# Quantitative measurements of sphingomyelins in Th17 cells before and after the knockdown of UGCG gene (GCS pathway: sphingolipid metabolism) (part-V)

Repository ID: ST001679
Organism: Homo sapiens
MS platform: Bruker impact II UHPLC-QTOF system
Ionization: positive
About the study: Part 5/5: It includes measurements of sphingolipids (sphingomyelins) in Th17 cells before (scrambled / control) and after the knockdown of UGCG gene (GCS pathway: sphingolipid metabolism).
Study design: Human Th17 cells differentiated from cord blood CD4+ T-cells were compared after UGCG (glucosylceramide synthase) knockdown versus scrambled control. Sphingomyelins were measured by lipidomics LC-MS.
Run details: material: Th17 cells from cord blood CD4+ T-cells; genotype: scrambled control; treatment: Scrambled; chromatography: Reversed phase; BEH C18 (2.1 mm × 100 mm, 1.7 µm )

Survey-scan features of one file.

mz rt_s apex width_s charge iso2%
812.538 415 8.1e2 12 - -
528.170 415 7.8e2 8 - -
798.595 415 3.0e3 4 1 -
1040.323 415 1.5e3 4 - -
643.522 416 3.9e3 6 1 -
588.547 416 3.6e3 5 1 -
676.494 416 1.8e3 6 - -
646.592 416 1.7e3 4 1 -
1041.325 416 1.6e3 4 1 63
530.168 416 9.0e2 8 - -
587.363 416 7.6e2 7 - -
603.519 416 5.8e3 4 1 16
799.663 416 4.0e3 6 1 22
698.588 416 1.1e3 14 1 -
683.463 416 9.6e2 8 - -
703.508 416 9.6e2 13 - -
623.615 416 9.4e2 3 - -
826.663 416 8.4e2 5 - -
258.276 416 8.2e2 29 - -
638.567 417 4.4e3 6 1 -
719.518 417 3.0e3 12 1 -
575.495 417 9.6e2 9 - -
242.878 417 8.9e2 8 - -
627.483 417 7.7e2 3 - -
657.446 417 2.3e3 4 1 49
565.454 417 1.7e3 5 - -
549.481 417 1.6e3 4 - -
509.489 417 1.2e3 3 - -
690.599 417 1.1e3 10 - -
745.536 417 9.6e2 26 - -
675.491 418 3.9e3 7 - -
577.514 418 3.7e3 6 1 -
339.286 418 2.3e3 5 1 -
595.525 418 1.6e3 4 - -
619.443 418 1.4e3 6 1 -
770.598 418 1.3e3 4 - -
786.571 418 1.2e3 4 - -
628.546 418 5.7e3 5 1 15
399.322 418 2.6e3 6 - -
654.562 418 2.4e3 7 1 35
